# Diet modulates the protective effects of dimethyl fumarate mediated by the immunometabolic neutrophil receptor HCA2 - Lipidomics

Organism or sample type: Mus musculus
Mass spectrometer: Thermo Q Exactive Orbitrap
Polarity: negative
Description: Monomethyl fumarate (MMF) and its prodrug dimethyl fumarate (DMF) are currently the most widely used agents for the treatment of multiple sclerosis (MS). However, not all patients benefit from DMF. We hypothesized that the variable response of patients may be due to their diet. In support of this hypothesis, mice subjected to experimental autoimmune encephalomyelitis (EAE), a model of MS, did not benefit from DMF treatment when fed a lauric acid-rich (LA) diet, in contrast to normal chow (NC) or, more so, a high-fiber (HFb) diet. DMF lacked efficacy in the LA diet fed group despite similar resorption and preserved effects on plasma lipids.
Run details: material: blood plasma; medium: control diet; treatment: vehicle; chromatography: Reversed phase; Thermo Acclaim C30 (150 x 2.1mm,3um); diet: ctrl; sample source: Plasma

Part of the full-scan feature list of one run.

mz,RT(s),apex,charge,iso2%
1056.6245,810,3.9e4,-,-
786.5699,812,1.8e5,1,-
916.6497,812,1.5e5,1,-
529.4650,812,1.3e5,1,-
894.6656,812,9.7e4,1,-
748.5333,812,6.7e4,-,-
566.5541,812,5.1e4,-,-
1630.8817,812,4.3e4,1,-
612.5602,815,5.5e4,-,-
1538.5034,815,4.4e4,1,-
764.5634,817,2.9e5,1,18
1034.7408,817,1.2e5,1,-
1470.5145,817,6.5e4,-,-
832.5533,817,5.4e4,-,-
1348.5589,817,3.9e4,-,-
1130.5777,819,3.0e5,-,-
1198.5656,819,2.3e5,1,24
930.5888,819,1.8e5,1,19
1266.5513,819,1.6e5,1,28
1334.5385,819,1.2e5,1,26
998.5771,819,1.1e5,1,-
771.5774,819,9.9e4,-,-
1402.5251,819,8.3e4,1,-
1066.5646,819,7.5e4,1,-
848.5971,819,5.6e4,-,-
1120.5455,819,5.5e4,-,-
1147.5651,819,4.4e4,-,-
1188.5315,819,4.3e4,-,-
988.7355,819,4.2e4,-,-
1256.5218,819,4.1e4,-,-
929.6238,819,3.7e4,-,-
609.5602,822,3.8e5,1,-
563.5542,822,1.9e5,1,-
794.5749,822,1.3e5,1,-
626.5506,822,1.1e5,1,-
599.5312,822,8.3e4,-,-
1132.5863,822,7.1e4,-,-
805.6482,822,6.9e4,-,-
854.6324,822,6.8e4,-,-
1134.5522,822,5.6e4,1,-
800.6129,822,5.5e4,-,-
653.5861,822,3.7e4,-,-
875.6896,824,5.1e5,1,19
943.6764,824,1.1e5,1,-
1011.6650,824,7.4e4,1,-
1355.8448,824,6.0e4,1,-
896.6417,824,4.6e4,-,-
1183.6016,826,2.3e5,1,19
904.5724,826,2.3e5,1,-
1251.5885,826,1.4e5,1,-
958.6195,826,1.3e5,1,-
1319.5775,826,1.1e5,1,-
972.5601,826,1.1e5,1,-
1040.5491,826,8.8e4,1,-
1026.6069,826,8.6e4,1,-
1387.5649,826,7.1e4,1,-
815.6671,826,6.5e4,-,-
1108.5355,826,6.0e4,-,-
1094.5952,826,5.9e4,1,-
1646.9797,826,5.3e4,1,-
1162.5834,826,4.8e4,-,-
1455.5517,826,4.5e4,-,-
887.6895,826,4.2e4,-,-
826.6451,829,7.6e5,1,16
979.6389,829,7.0e5,1,15
780.6385,829,4.7e5,1,15
1047.6267,829,4.7e5,1,19
1672.8571,829,4.1e5,1,43
754.5783,829,3.1e5,1,15
1115.6140,829,2.8e5,1,22
816.6168,829,1.6e5,1,-
870.6711,829,1.4e5,-,-
892.9236,829,1.3e5,2,-
1570.8749,829,9.8e4,2,-
723.5968,829,9.0e4,-,-
1639.3619,829,9.0e4,1,-
993.6546,829,8.8e4,1,-
1387.8729,829,8.8e4,1,-
636.5961,829,8.6e4,-,-
1510.9023,829,8.2e4,1,-
1639.8669,829,7.3e4,-,-
762.5680,829,7.2e4,-,-
994.9053,829,7.1e4,2,-
822.5669,829,6.7e4,-,-
2268.5448,829,6.6e4,1,-
894.6270,829,6.5e4,1,-
682.6014,829,6.3e4,-,-
1197.6178,829,6.2e4,-,-
1686.8723,829,6.1e4,1,-
1594.8338,829,5.6e4,1,-
1621.8570,829,3.9e4,-,-
857.6791,833,4.2e5,1,-
610.5803,833,3.6e5,1,-
956.6698,833,3.2e5,1,18
878.6528,833,3.2e5,1,44
656.5863,833,2.6e5,1,-
1469.3954,833,2.5e5,1,-
1537.3819,833,2.0e5,-,-
905.6723,833,2.0e5,1,-
667.5153,833,1.8e5,1,-
932.7082,833,1.7e5,1,-
1740.8447,833,1.4e5,1,44
925.6673,833,1.3e5,-,-
1502.8879,833,1.2e5,2,-
1605.3694,833,1.2e5,-,-
926.9184,833,1.0e5,2,-
1550.8951,833,9.1e4,1,-
1136.8609,833,8.5e4,-,-
962.7188,833,8.4e4,1,-
1024.6597,833,8.4e4,1,-
1129.6290,833,8.1e4,1,-
1808.8335,833,7.8e4,1,-
1469.7049,833,7.6e4,-,-
960.9127,833,7.6e4,2,-
1618.8877,833,7.3e4,1,-
1061.6409,833,7.0e4,1,-
970.6185,833,6.7e4,1,-
1469.7432,833,6.4e4,-,-
646.5571,833,6.1e4,-,-
673.5758,833,5.9e4,-,-
1673.3611,833,5.2e4,-,-
1092.6464,833,5.2e4,-,-
367.2252,833,4.9e4,-,-
1662.8325,833,4.6e4,1,-
1265.6050,833,4.6e4,-,-
1156.2788,833,4.6e4,2,-
1522.8103,833,4.4e4,-,-
367.4759,833,4.2e4,-,-
1259.2632,833,4.0e4,-,-
902.6961,833,3.7e4,-,-
1452.8992,835,1.2e5,1,36
698.5160,835,5.8e4,-,-
1076.7083,835,4.4e4,-,-
1028.9007,835,3.9e4,2,-
1008.7187,837,1.7e5,1,-
1219.8097,837,8.2e4,1,-
724.5325,837,6.0e4,-,-
1173.8054,837,4.9e4,-,-
695.5506,837,4.0e4,-,-
788.5848,839,2.3e5,1,22
790.5438,839,1.1e5,1,-
828.5967,841,6.4e5,1,-
846.5678,841,3.0e5,1,13
820.6119,841,2.9e5,1,18
849.6745,841,2.0e5,1,14
1500.9210,841,1.9e5,1,41
873.6771,841,1.6e5,1,-
914.5557,841,1.5e5,1,20
982.5432,841,1.4e5,1,-
896.5845,841,1.3e5,1,-
1050.5311,841,1.0e5,1,-
740.5640,841,9.3e4,1,-
964.5723,841,7.8e4,1,-
865.6196,841,6.9e4,-,-
1032.5599,841,6.6e4,1,-
1118.5178,841,6.2e4,1,-
1186.5057,841,5.3e4,1,-
888.6003,841,5.1e4,-,-
870.6509,841,4.5e4,-,-
1100.5474,841,4.4e4,-,-
856.5722,841,4.3e4,-,-
760.5903,841,3.8e4,-,-
986.6529,841,3.7e4,-,-
918.6637,843,1.6e5,1,-
834.5682,843,7.7e4,1,-
902.5563,843,3.7e4,-,-
862.6688,846,4.8e5,1,16
766.5795,846,3.6e5,1,12
757.6257,846,2.0e5,1,13
930.6565,846,1.5e5,1,-
852.6359,846,1.4e5,1,46
1265.8152,846,1.1e5,1,26
1089.6007,846,8.5e4,1,-
998.6456,846,5.3e4,-,-
1225.5774,846,5.1e4,1,-
953.6247,848,1.6e5,1,-
662.6124,848,1.3e5,1,-
1021.6130,848,1.1e5,1,-
708.6183,848,8.1e4,1,-
1157.5892,848,7.0e4,1,-
831.6667,848,4.0e4,-,-
812.5849,850,3.3e5,1,-
885.6399,850,2.9e5,1,13
914.6154,850,2.1e5,1,15
1050.5905,850,1.0e5,1,-
1118.5777,850,8.5e4,1,-
1254.5523,850,6.6e4,1,-
1178.7835,850,6.4e4,-,-
792.5945,850,3.9e4,-,-
1159.5055,850,3.7e4,-,-
938.5551,853,5.8e5,1,-
1006.5425,853,4.5e5,1,20
1074.5297,853,3.4e5,1,20
884.6437,853,3.1e5,-,-
1142.5170,853,2.4e5,1,-
869.6804,853,2.3e5,1,21
1210.5042,853,1.6e5,1,-
982.6033,853,1.4e5,1,15
1278.4911,853,1.3e5,1,-
786.6053,853,1.0e5,1,-
1346.4768,853,9.0e4,1,-
860.5388,853,8.1e4,1,44
1193.7934,853,7.9e4,1,-
1186.5661,853,6.9e4,1,-
937.6728,853,6.6e4,1,-
880.5717,853,6.4e4,1,-
996.5139,853,6.1e4,-,-
952.6315,853,5.5e4,-,-
887.5582,853,5.4e4,1,-
928.5270,853,5.2e4,-,-
948.5105,853,4.8e4,1,-
1414.4668,853,4.8e4,1,-
1064.5008,853,4.7e4,-,-
1088.5473,853,4.4e4,-,-
1322.5423,853,4.3e4,1,-
1147.7873,853,4.2e4,-,-
1132.4862,853,4.0e4,-,-
1200.4748,853,3.9e4,-,-
1292.5035,853,3.8e4,-,-
1016.4981,853,3.8e4,-,-
910.6584,856,4.9e5,-,-
906.5881,856,3.1e5,1,16
960.6355,856,1.9e5,1,-
974.5755,856,1.6e5,1,27
1042.5639,856,1.4e5,1,24
1028.6240,856,1.3e5,1,-
1110.5509,856,8.9e4,1,25
1096.6114,856,8.2e4,1,26
1178.5403,856,6.8e4,1,-
1246.5282,856,4.6e4,1,-
840.6607,857,7.7e5,1,-
794.6551,857,3.7e5,1,12
908.6476,857,1.3e5,1,-
830.6329,857,1.2e5,-,-
978.6463,857,7.5e4,-,-
1164.6002,857,6.0e4,1,-
884.6880,857,5.5e4,-,-
1232.5866,857,5.4e4,1,-
1046.6351,857,5.3e4,-,-
1005.6588,857,4.0e4,1,-
922.6566,857,3.7e4,-,-
826.6817,860,6.5e5,1,17
1179.8152,860,1.0e5,1,32
889.6780,860,1.0e5,1,-
1008.6639,860,5.5e4,1,-
940.6746,861,2.0e5,1,20
1225.8192,861,1.9e5,1,25
864.6586,861,9.1e4,1,-
854.6757,861,6.3e4,-,-
1293.8071,861,5.0e4,1,-
716.5272,861,4.7e4,-,-
916.7141,861,4.5e4,-,-
656.8879,864,2.3e5,-,-
934.6194,864,1.1e5,1,-
738.8913,864,9.2e4,-,-
944.6791,864,8.7e4,1,-
841.6167,864,7.1e4,-,-
646.8590,864,6.9e4,-,-
578.8711,864,6.8e4,-,-
806.8790,864,6.3e4,-,-
510.8830,864,5.4e4,-,-
632.9264,864,5.1e4,-,-
564.9384,864,4.8e4,2,-
1070.5923,864,4.6e4,-,-
774.5823,864,4.4e4,-,-
698.8765,864,4.3e4,-,-
496.9509,864,3.9e4,-,-
866.6316,866,7.1e5,1,-
848.5823,866,5.0e5,1,-
792.6156,866,4.4e5,1,12
588.8997,866,3.9e5,1,-
520.9119,866,3.0e5,1,-
916.5708,866,2.7e5,1,-
742.5787,866,2.4e5,1,-
655.3380,866,2.3e5,-,-
984.5581,866,2.0e5,1,-
702.5471,866,2.0e5,1,-
724.8756,866,1.7e5,-,-
602.9156,866,1.7e5,-,-
1052.5454,866,1.6e5,1,-
452.9241,866,1.3e5,-,-
1120.5326,866,1.2e5,1,-
657.3353,866,1.2e5,-,-
534.9273,866,1.1e5,-,-
670.9036,866,1.1e5,-,-
1188.5198,866,1.0e5,-,-
311.2023,866,9.1e4,-,-
311.1693,866,9.1e4,-,-
792.8631,866,9.0e4,-,-
316.9483,866,8.3e4,-,-
1256.5055,866,7.3e4,1,-
807.6143,866,6.9e4,-,-
384.9360,866,6.4e4,-,-
782.8340,866,5.5e4,-,-
860.8509,866,5.4e4,-,-
315.0423,866,5.4e4,-,-
714.8469,866,5.4e4,-,-
466.9395,866,5.3e4,-,-
810.5662,866,5.2e4,-,-
394.8915,866,5.0e4,-,-
459.3284,866,5.0e4,-,-
860.6019,866,5.0e4,-,-
1138.5810,866,4.9e4,-,-
598.8555,866,4.8e4,-,-
630.8880,866,4.0e4,-,-
582.8829,866,3.9e4,-,-
928.8383,866,3.8e4,-,-
666.8428,866,3.7e4,-,-
814.6441,869,5.6e5,1,-
768.6383,869,3.6e5,1,14
774.4166,869,1.7e5,-,-
755.5812,869,1.2e5,-,-
680.6219,869,1.1e5,-,-
882.6290,869,9.2e4,-,-
378.1541,869,8.3e4,1,-
339.2007,869,8.2e4,-,-
896.6392,869,7.0e4,1,-
758.5728,869,6.7e4,-,-
732.5946,869,6.5e4,-,-
822.5660,869,4.8e4,-,-
828.5772,869,4.5e4,-,-
892.4571,869,3.8e4,-,-
353.2013,869,3.7e4,-,-
766.5419,873,6.7e5,1,12
984.7099,873,5.7e5,1,23
783.6397,873,5.0e5,1,15
979.6383,873,5.0e5,1,14
1047.6260,873,3.5e5,1,20
1115.6128,873,2.8e5,1,22
796.5503,873,2.4e5,1,-
836.6419,873,2.4e5,1,46
914.6581,873,2.3e5,1,-
1052.6974,873,2.3e5,1,-
639.5226,873,2.0e5,-,-
1183.6009,873,1.9e5,1,26
1251.5867,873,1.7e5,1,19
1470.9075,873,1.5e5,1,-
656.5131,873,1.4e5,-,-
1508.9227,873,1.3e5,1,-
864.5371,873,1.3e5,-,-
629.4941,873,1.2e5,1,-
1319.5746,873,1.2e5,1,-
1188.6714,873,1.1e5,-,-
885.3792,873,1.1e5,-,-
932.5259,873,1.0e5,-,-
1000.5147,873,9.7e4,-,-
1120.6844,873,9.4e4,-,-
1387.5627,873,8.9e4,1,-
898.6554,873,7.2e4,-,-
802.4900,873,5.3e4,1,-
1455.5490,873,5.2e4,1,-
1037.5997,873,4.2e4,-,-
1241.5606,873,4.1e4,-,-
901.6210,873,4.1e4,-,-
969.6101,873,3.9e4,-,-
1008.5571,876,7.2e5,1,-
1076.5444,876,4.8e5,1,-
1144.5316,876,3.3e5,-,-
1212.5190,876,2.5e5,-,-
882.5863,876,1.8e5,-,-
734.5004,876,1.1e5,1,-
886.6178,876,8.8e4,1,-
1068.5036,876,8.0e4,-,-
1136.4916,876,6.0e4,-,-
954.6065,876,5.5e4,-,-
818.6298,879,6.6e5,1,-
894.6614,879,6.0e5,1,-
666.5122,879,4.6e5,-,-
665.5378,879,1.7e5,-,-
962.6490,879,1.1e5,1,-
1265.5985,882,7.0e5,1,-
914.5521,882,5.7e5,-,-
1333.5872,882,4.6e5,-,-
1211.6294,882,2.1e5,-,-
824.6630,885,5.2e5,-,-
361.1635,885,3.8e5,1,-
2010.2818,885,3.7e5,1,76
983.6197,885,2.9e5,-,-
704.5610,885,2.8e5,-,-
942.6520,885,2.5e5,1,-
2078.2737,885,2.5e5,1,58
872.6386,885,2.5e5,1,-
1072.5965,885,2.5e5,-,-
936.6310,885,2.3e5,1,-
842.6291,885,2.3e5,-,-
1143.6407,885,2.1e5,-,-
1119.5944,885,2.1e5,-,-
1010.6381,885,2.0e5,1,-
802.5629,885,1.9e5,1,-
1037.6767,885,1.5e5,-,-
1140.5868,885,1.3e5,1,-
1123.6097,885,1.3e5,-,-
1892.2918,885,1.1e5,-,-
1942.2981,888,7.4e5,1,72
1591.2495,888,6.7e5,1,61
915.6343,888,5.3e5,1,54
1007.6648,888,4.2e5,1,-
293.1759,888,3.7e5,-,-
2686.9699,888,3.2e5,1,-
2487.0241,888,3.0e5,-,-
